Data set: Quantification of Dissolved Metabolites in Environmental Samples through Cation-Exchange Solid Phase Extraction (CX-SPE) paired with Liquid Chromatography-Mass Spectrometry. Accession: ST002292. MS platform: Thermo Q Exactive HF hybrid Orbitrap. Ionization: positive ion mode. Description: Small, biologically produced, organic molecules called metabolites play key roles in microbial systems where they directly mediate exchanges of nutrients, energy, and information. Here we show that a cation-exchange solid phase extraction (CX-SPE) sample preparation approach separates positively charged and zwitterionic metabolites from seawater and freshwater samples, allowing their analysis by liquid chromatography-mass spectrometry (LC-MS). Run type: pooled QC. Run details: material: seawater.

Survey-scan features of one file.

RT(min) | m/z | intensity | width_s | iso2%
8.45 | 448.194 | 2.0e4 | 11 | -
8.45 | 121.029 | 2.0e4 | 21 | -
8.45 | 354.994 | 1.8e4 | 4 | -
8.45 | 362.024 | 1.7e4 | 8 | -
8.45 | 215.035 | 1.7e4 | 6 | -
8.46 | 373.108 | 2.9e4 | 9 | -
8.46 | 101.108 | 2.2e4 | 44 | -
8.46 | 211.932 | 2.2e4 | 14 | -
8.48 | 678.997 | 1.9e4 | 9 | -
8.48 | 212.256 | 1.7e4 | 8 | -
8.49 | 455.166 | 4.1e4 | 11 | -
8.49 | 162.020 | 3.8e4 | 12 | -
8.49 | 275.104 | 2.5e4 | 8 | -
8.49 | 252.026 | 2.4e4 | 52 | -
8.49 | 251.991 | 2.2e4 | 23 | -
8.49 | 179.064 | 2.0e4 | 8 | -
8.49 | 156.991 | 1.9e4 | 30 | -
8.49 | 148.112 | 1.9e4 | 6 | -
8.49 | 113.084 | 1.8e4 | 8 | -
8.49 | 252.940 | 1.6e4 | 8 | -
8.49 | 180.109 | 1.6e4 | 10 | -
8.51 | 282.049 | 2.7e4 | 6 | -
8.51 | 170.118 | 2.6e4 | 47 | -
8.51 | 142.034 | 1.9e4 | 5 | -
8.51 | 217.107 | 1.8e4 | 10 | -
8.52 | 105.045 | 9.8e4 | 11 | -
8.52 | 98.985 | 2.9e4 | 30 | -
8.52 | 602.663 | 2.8e4 | 8 | -
8.52 | 533.444 | 1.9e4 | 12 | -
8.52 | 289.176 | 1.6e4 | 7 | -
8.54 | 222.097 | 3.4e4 | 12 | -
8.54 | 487.179 | 2.2e4 | 4 | -
8.54 | 109.102 | 2.0e4 | 23 | -
8.54 | 152.118 | 1.9e4 | 6 | -
8.54 | 155.082 | 1.7e4 | 6 | -
8.56 | 128.071 | 2.0e4 | 12 | -
8.57 | 122.060 | 2.0e4 | 9 | -
8.57 | 153.077 | 1.7e4 | 15 | -
8.59 | 84.081 | 2.3e4 | 23 | -
8.59 | 180.984 | 2.3e4 | 6 | -
8.59 | 244.118 | 2.2e4 | 63 | -
8.59 | 153.102 | 1.9e4 | 8 | -
8.59 | 76.076 | 1.8e4 | 25 | -
8.59 | 140.071 | 1.8e4 | 16 | -
8.60 | 455.182 | 9.8e4 | 10 | -
8.60 | 204.087 | 6.5e4 | 14 | -
8.60 | 548.074 | 6.3e4 | 14 | -
8.60 | 119.090 | 5.5e4 | 16 | -
8.60 | 140.034 | 4.8e4 | 17 | -
8.60 | 315.158 | 2.7e4 | 46 | -
8.60 | 758.161 | 2.5e4 | 6 | -
8.60 | 183.048 | 2.5e4 | 10 | -
8.60 | 98.061 | 2.3e4 | 33 | -
8.60 | 760.160 | 2.2e4 | 12 | -
8.60 | 429.279 | 2.2e4 | 9 | -
8.60 | 161.092 | 1.7e4 | 9 | -
8.60 | 153.066 | 1.6e4 | 12 | -
8.62 | 437.894 | 3.4e4 | 10 | -
8.62 | 227.139 | 2.8e4 | 79 | -
8.62 | 186.076 | 2.7e4 | 23 | -
8.62 | 241.082 | 2.6e4 | 6 | -
8.62 | 600.026 | 2.4e4 | 8 | -
8.62 | 113.060 | 2.4e4 | 28 | -
8.62 | 146.118 | 2.3e4 | 18 | -
8.62 | 173.071 | 2.1e4 | 29 | -
8.62 | 752.888 | 1.9e4 | 5 | -
8.62 | 401.248 | 1.9e4 | 6 | -
8.63 | 650.980 | 5.8e4 | 12 | 68
8.63 | 442.528 | 3.0e4 | 8 | -
8.63 | 198.037 | 2.9e4 | 8 | -
8.63 | 390.576 | 2.5e4 | 14 | -
8.63 | 123.081 | 2.4e4 | 18 | -
8.63 | 178.987 | 2.4e4 | 14 | -
8.63 | 176.092 | 2.1e4 | 8 | -
8.65 | 140.107 | 2.3e4 | 52 | -
8.65 | 754.886 | 2.1e4 | 7 | -
8.66 | 224.129 | 8.9e4 | 14 | -
8.66 | 162.113 | 5.7e4 | 17 | -
8.66 | 290.073 | 2.9e4 | 7 | -
8.66 | 90.056 | 2.3e4 | 45 | -
8.66 | 648.981 | 2.3e4 | 10 | -
8.68 | 439.892 | 6.6e4 | 10 | -
8.68 | 125.131 | 3.7e4 | 11 | -
8.68 | 441.889 | 3.2e4 | 11 | -
8.68 | 244.134 | 2.6e4 | 33 | -
8.68 | 147.055 | 2.2e4 | 16 | -
8.68 | 220.134 | 2.1e4 | 26 | -
8.68 | 543.798 | 2.1e4 | 7 | -
8.68 | 146.082 | 2.0e4 | 23 | -
8.68 | 108.056 | 2.0e4 | 6 | -
8.68 | 131.118 | 1.6e4 | 7 | -
8.70 | 547.074 | 1.2e5 | 15 | -
8.70 | 412.390 | 1.1e5 | 4 | -
8.70 | 354.337 | 4.8e4 | 5 | -
8.70 | 229.199 | 2.0e4 | 16 | -
8.71 | 142.123 | 2.0e4 | 8 | -
8.71 | 150.113 | 2.0e4 | 22 | -
8.71 | 292.015 | 1.9e4 | 20 | -
8.73 | 105.045 | 9.5e4 | 8 | -
8.73 | 497.119 | 5.4e4 | 18 | -
8.73 | 496.120 | 4.4e4 | 17 | -
8.73 | 210.110 | 4.4e4 | 8 | -
8.73 | 758.161 | 2.5e4 | 5 | -
8.73 | 533.443 | 1.8e4 | 16 | -
8.74 | 200.112 | 3.1e4 | 10 | -
8.74 | 97.065 | 2.3e4 | 44 | -
8.74 | 153.054 | 2.1e4 | 8 | -
8.74 | 189.020 | 2.1e4 | 12 | -
8.74 | 103.956 | 2.0e4 | 24 | -
8.74 | 397.974 | 1.9e4 | 6 | -
8.76 | 180.984 | 3.9e4 | 6 | -
8.76 | 190.013 | 2.9e4 | 8 | -
8.77 | 128.071 | 1.9e4 | 5 | -
8.77 | 114.067 | 1.9e4 | 15 | -
8.79 | 188.129 | 3.3e4 | 27 | -
8.79 | 370.963 | 3.0e4 | 40 | -
8.79 | 133.063 | 2.8e4 | 7 | -
8.79 | 193.010 | 2.8e4 | 8 | -
8.79 | 722.511 | 2.6e4 | 49 | -
8.79 | 455.167 | 2.4e4 | 37 | -
8.79 | 250.942 | 2.4e4 | 8 | -
8.79 | 318.301 | 2.1e4 | 8 | -
8.79 | 466.991 | 1.9e4 | 8 | -
8.79 | 180.109 | 1.8e4 | 6 | -
8.81 | 407.051 | 2.7e4 | 25 | -
8.81 | 385.127 | 2.0e4 | 6 | -
8.82 | 251.223 | 2.8e4 | 46 | -
8.82 | 379.592 | 2.1e4 | 16 | -
8.82 | 82.946 | 2.0e4 | 21 | -
8.82 | 67.030 | 1.9e4 | 29 | -
8.84 | 77.043 | 5.0e4 | 11 | -
8.84 | 550.710 | 4.6e4 | 31 | -
8.84 | 154.050 | 4.0e4 | 31 | -
8.84 | 164.107 | 1.9e4 | 9 | -
8.85 | 138.974 | 1.2e5 | 8 | -
8.85 | 180.102 | 5.2e4 | 18 | -
8.85 | 216.096 | 2.6e4 | 65 | -
8.85 | 211.932 | 2.6e4 | 21 | -
8.85 | 88.051 | 2.3e4 | 65 | -
8.85 | 118.069 | 2.2e4 | 63 | -
8.85 | 446.665 | 2.1e4 | 9 | -
8.85 | 149.060 | 1.9e4 | 12 | -
8.87 | 105.045 | 1.1e5 | 8 | -
8.87 | 127.051 | 4.3e4 | 21 | -
8.87 | 368.601 | 4.0e4 | 12 | -
8.87 | 657.256 | 3.4e4 | 13 | -
8.87 | 579.689 | 2.8e4 | 22 | -
8.87 | 226.108 | 2.2e4 | 38 | -
8.87 | 93.035 | 2.0e4 | 27 | -
8.87 | 427.155 | 1.9e4 | 8 | -
8.88 | 129.103 | 1.2e5 | 18 | -
8.88 | 141.074 | 6.2e4 | 4 | -
8.88 | 232.062 | 5.0e4 | 41 | -
8.88 | 100.088 | 3.1e4 | 67 | -
8.88 | 180.088 | 2.9e4 | 9 | -
8.88 | 180.160 | 2.6e4 | 177 | -
8.88 | 170.093 | 2.5e4 | 28 | -
8.88 | 141.102 | 2.4e4 | 7 | -
8.88 | 174.113 | 2.4e4 | 9 | -
8.88 | 167.093 | 2.3e4 | 25 | -
8.88 | 153.077 | 1.7e4 | 16 | -
8.88 | 103.956 | 1.7e4 | 7 | -
8.88 | 397.399 | 1.7e4 | 23 | -
8.90 | 252.049 | 7.9e4 | 42 | -
8.90 | 340.123 | 6.8e4 | 22 | -
8.90 | 161.094 | 4.2e4 | 9 | -
8.90 | 580.688 | 2.9e4 | 15 | -
8.90 | 492.238 | 2.8e4 | 88 | -
8.90 | 237.076 | 2.6e4 | 40 | -
8.90 | 474.647 | 2.5e4 | 15 | -
8.90 | 233.916 | 2.3e4 | 30 | -
8.90 | 137.071 | 2.3e4 | 12 | -
8.90 | 216.067 | 2.3e4 | 36 | -
8.90 | 181.081 | 2.0e4 | 11 | -
8.90 | 108.045 | 1.9e4 | 8 | -
8.90 | 173.092 | 1.9e4 | 17 | -
8.90 | 163.087 | 1.9e4 | 7 | -
8.90 | 401.248 | 1.8e4 | 7 | -
8.90 | 185.129 | 1.8e4 | 6 | -
8.91 | 242.223 | 3.4e4 | 38 | -
8.91 | 352.047 | 3.4e4 | 42 | -
8.91 | 456.157 | 3.3e4 | 22 | -
8.91 | 157.170 | 2.8e4 | 81 | -
8.91 | 88.040 | 2.7e4 | 19 | -
8.91 | 224.092 | 2.3e4 | 11 | -
8.91 | 269.035 | 2.3e4 | 7 | -
8.91 | 153.102 | 2.2e4 | 9 | -
8.91 | 421.174 | 2.0e4 | 7 | -
8.91 | 292.015 | 1.8e4 | 15 | -
8.91 | 217.107 | 1.7e4 | 22 | -
8.93 | 656.254 | 1.0e5 | 39 | -
8.93 | 130.087 | 8.1e4 | 21 | -
8.93 | 166.087 | 3.5e4 | 20 | -
8.93 | 174.020 | 2.9e4 | 11 | -
8.93 | 362.024 | 2.6e4 | 19 | -
8.93 | 122.060 | 2.3e4 | 26 | -
8.93 | 319.055 | 2.1e4 | 8 | -
8.93 | 198.149 | 1.8e4 | 15 | -
8.93 | 179.065 | 1.8e4 | 11 | -
8.93 | 393.292 | 1.7e4 | 6 | -
